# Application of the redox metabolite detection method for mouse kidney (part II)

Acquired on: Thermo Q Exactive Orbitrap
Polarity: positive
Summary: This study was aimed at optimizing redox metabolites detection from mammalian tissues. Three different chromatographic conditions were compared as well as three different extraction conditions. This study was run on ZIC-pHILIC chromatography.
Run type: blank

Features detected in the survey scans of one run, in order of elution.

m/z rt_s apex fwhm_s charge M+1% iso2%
182.009 1060 2.3e4 18 - - -
126.091 1060 2.2e4 9 - - -
169.170 1060 2.2e4 30 - - -
175.119 1060 2.0e4 7 - - -
158.986 1060 1.9e4 10 - - -
117.102 1061 2.7e4 45 - - -
242.175 1061 2.3e4 43 - - -
221.074 1061 2.2e4 36 - - -
137.096 1063 2.7e4 121 - - -
153.139 1063 2.7e4 22 - - -
191.128 1063 1.8e4 10 - - -
222.946 1063 1.8e4 15 - - -
184.133 1064 2.8e4 37 - - -
217.107 1064 1.9e4 12 - - -
164.136 1064 1.6e4 12 - - -
213.185 1066 2.7e4 55 - - -
198.160 1066 2.0e4 9 - - -
380.241 1066 1.9e4 13 - - -
352.909 1067 3.4e4 139 - - -
125.060 1069 2.4e4 40 - - -
115.112 1069 2.4e4 9 - - -
284.221 1069 1.9e4 12 - - -
274.893 1069 1.6e4 16 - - -
167.143 1070 2.3e4 12 - - -
313.983 1070 2.3e4 16 - - -
377.934 1070 2.1e4 12 - - -
208.133 1070 2.0e4 10 - - -
223.980 1072 3.2e4 160 - - -
131.085 1072 2.3e4 16 - - -
332.185 1072 1.9e4 15 - - -
218.138 1075 2.2e4 15 - - -
150.027 1076 2.9e4 58 - - -
290.268 1076 2.4e4 12 - - -
144.102 1076 2.0e4 21 - - -
111.117 1078 2.5e4 12 - - -
174.149 1078 2.0e4 12 - - -
124.112 1079 2.6e4 48 - - -
268.104 1079 2.5e4 19 - - -
204.123 1079 2.5e4 21 - - -
372.857 1081 3.0e4 19 - - -
394.839 1081 2.3e4 22 - - -
173.128 1081 2.2e4 10 - - -
262.165 1081 2.1e4 18 - - -
175.119 1081 2.1e4 12 - - -
211.107 1081 1.9e4 6 - - -
199.123 1082 2.4e4 16 - - -
216.159 1082 1.8e4 19 - - -
337.940 1084 3.0e4 69 - - -
329.955 1084 2.7e4 67 - - -
338.894 1084 2.6e4 13 - - -
260.149 1084 2.6e4 43 - - -
256.165 1084 2.5e4 45 - - -
685.202 1084 2.4e4 13 - - -
460.823 1084 1.9e4 16 - - -
275.943 1085 2.8e4 42 - - -
210.112 1085 2.7e4 49 - - -
218.936 1085 2.4e4 21 - - -
217.107 1085 1.9e4 9 - - -
419.915 1087 2.5e4 46 - - -
496.870 1087 2.5e4 15 - - -
289.933 1087 2.1e4 12 - - -
415.916 1087 2.0e4 10 - - -
195.138 1088 2.6e4 57 - - -
131.118 1088 2.3e4 16 - - -
438.884 1088 2.1e4 10 - - -
312.944 1090 2.9e4 24 - - -
235.964 1090 2.9e4 63 - - -
462.857 1090 2.3e4 28 - - -
453.873 1093 2.8e4 18 - - -
173.153 1093 2.4e4 16 - - -
230.139 1093 2.4e4 28 - - -
229.199 1093 2.3e4 28 - - -
184.144 1093 2.3e4 24 - - -
759.220 1093 2.2e4 12 - - -
556.854 1093 2.2e4 12 - - -
245.222 1093 1.6e4 9 - - -
338.908 1094 3.0e4 33 - - -
494.849 1094 2.7e4 42 - - -
275.956 1094 2.7e4 69 - - -
256.175 1094 2.5e4 147 - - -
187.133 1094 2.4e4 45 - - -
257.152 1094 2.4e4 15 - - -
236.164 1094 2.3e4 21 - - -
403.937 1094 2.2e4 21 - - -
297.948 1094 2.1e4 61 - - -
198.149 1094 2.1e4 33 - - -
437.898 1094 2.1e4 16 - - -
225.148 1094 1.9e4 7 - - -
335.907 1096 2.8e4 99 - - -
299.956 1096 2.0e4 25 - - -
229.216 1096 1.8e4 13 - - -
437.925 1096 1.8e4 10 - - -
122.060 1096 1.7e4 16 - - -
312.899 1097 2.9e4 112 - - -
112.095 1097 2.8e4 9 - - -
440.838 1097 2.8e4 28 - - -
142.086 1097 2.7e4 258 - - -
170.925 1097 2.7e4 58 - - -
318.938 1097 2.6e4 24 - - -
187.200 1097 2.0e4 12 - - -
439.220 1097 1.9e4 25 - - -
235.205 1099 2.7e4 30 - - -
189.123 1099 2.6e4 67 - - -
195.088 1099 2.3e4 40 - - -
154.123 1099 2.1e4 25 - - -
203.993 1100 3.1e4 28 - - -
142.142 1100 2.3e4 13 - - -
758.220 1102 3.0e4 127 - - -
175.112 1102 2.8e4 163 - - -
367.911 1102 2.6e4 16 - - -
210.185 1102 2.0e4 15 - - -
128.070 1102 1.9e4 7 - - -
160.133 1103 2.5e4 12 - - -
174.112 1105 3.1e4 115 - - -
413.884 1105 2.4e4 27 - - -
173.117 1106 2.5e4 19 - - -
326.146 1108 2.5e4 63 - - -
496.810 1108 2.0e4 11 - - -
124.039 1108 2.0e4 7 - - -
388.254 1108 1.9e4 16 - - -
237.184 1108 1.9e4 12 - - -
153.138 1108 1.9e4 12 - - -
70.065 1109 2.4e4 40 - - -
423.864 1109 2.4e4 9 - - -
184.144 1109 2.2e4 27 - - -
124.097 1109 1.9e4 21 - - -
360.902 1111 3.0e4 91 - - -
199.997 1111 2.9e4 139 - - -
690.795 1111 2.2e4 52 - - -
107.070 1111 2.0e4 24 - - -
174.149 1111 1.9e4 31 - - -
240.918 1111 1.9e4 14 - - -
164.136 1111 1.5e4 15 - - -
339.131 1112 2.9e4 73 - - -
131.085 1112 2.9e4 39 - - -
111.117 1112 2.7e4 61 - - -
424.863 1112 2.3e4 21 - - -
294.880 1112 2.1e4 19 - - -
199.123 1112 1.8e4 8 - - -
685.202 1114 2.7e4 15 - - -
122.096 1114 2.3e4 79 - - -
482.848 1114 2.2e4 6 - - -
173.153 1114 2.2e4 26 - - -
209.165 1114 2.1e4 12 - - -
204.159 1114 2.0e4 30 - - -
312.228 1114 1.8e4 14 - - -
150.027 1115 2.4e4 11 - - -
187.200 1115 2.1e4 18 - - -
344.227 1115 2.0e4 27 - - -
300.897 1115 1.8e4 11 - - -
173.017 1117 3.0e4 70 - - -
112.112 1117 1.9e4 9 - - -
262.143 1118 3.1e4 85 - - -
222.946 1118 3.0e4 112 - - -
405.300 1118 2.6e4 17 - - -
257.247 1118 2.4e4 60 - - -
199.980 1120 2.0e4 15 - - -
234.951 1121 2.4e4 27 - - -
160.133 1121 2.3e4 14 - - -
257.153 1121 2.3e4 12 - - -
332.999 1123 2.8e4 18 - - -
115.112 1123 2.1e4 12 - - -
276.940 1123 2.1e4 49 - - -
158.081 1123 1.8e4 12 - - -
419.892 1124 3.0e4 45 - - -
290.268 1124 2.0e4 18 - - -
229.216 1124 1.9e4 9 - - -
322.295 1126 1.9e4 12 - - -
198.160 1127 2.0e4 12 - - -
156.974 1127 2.0e4 13 - - -
145.170 1129 3.1e4 157 - - -
150.027 1129 2.7e4 15 - - -
407.269 1129 1.9e4 16 - - -
540.796 1129 1.8e4 10 - - -
217.191 1130 2.6e4 10 - - -
230.139 1130 2.5e4 45 - - -
237.169 1130 2.5e4 34 - - -
175.112 1130 2.4e4 15 - - -
125.038 1130 2.3e4 26 - - -
91.054 1130 2.2e4 12 - - -
314.146 1130 1.9e4 16 - - -
198.149 1130 1.8e4 16 - - -
499.204 1132 2.7e4 75 - - -
550.217 1132 2.5e4 49 - - -
169.170 1132 2.4e4 12 - - -
304.899 1132 2.0e4 12 - - -
379.874 1132 1.7e4 10 - - -
344.228 1133 2.0e4 12 - - -
107.085 1133 1.9e4 14 - - -
175.119 1133 1.7e4 12 - - -
160.152 1133 1.6e4 15 - - -
256.165 1135 3.0e4 13 - - -
144.102 1135 2.6e4 58 - - -
305.251 1135 2.5e4 37 - - -
112.112 1135 2.4e4 40 - - -
129.102 1135 2.3e4 30 - - -
246.170 1135 2.3e4 9 - - -
417.238 1135 2.3e4 37 - - -
482.847 1135 2.2e4 16 - - -
210.112 1135 2.1e4 10 - - -
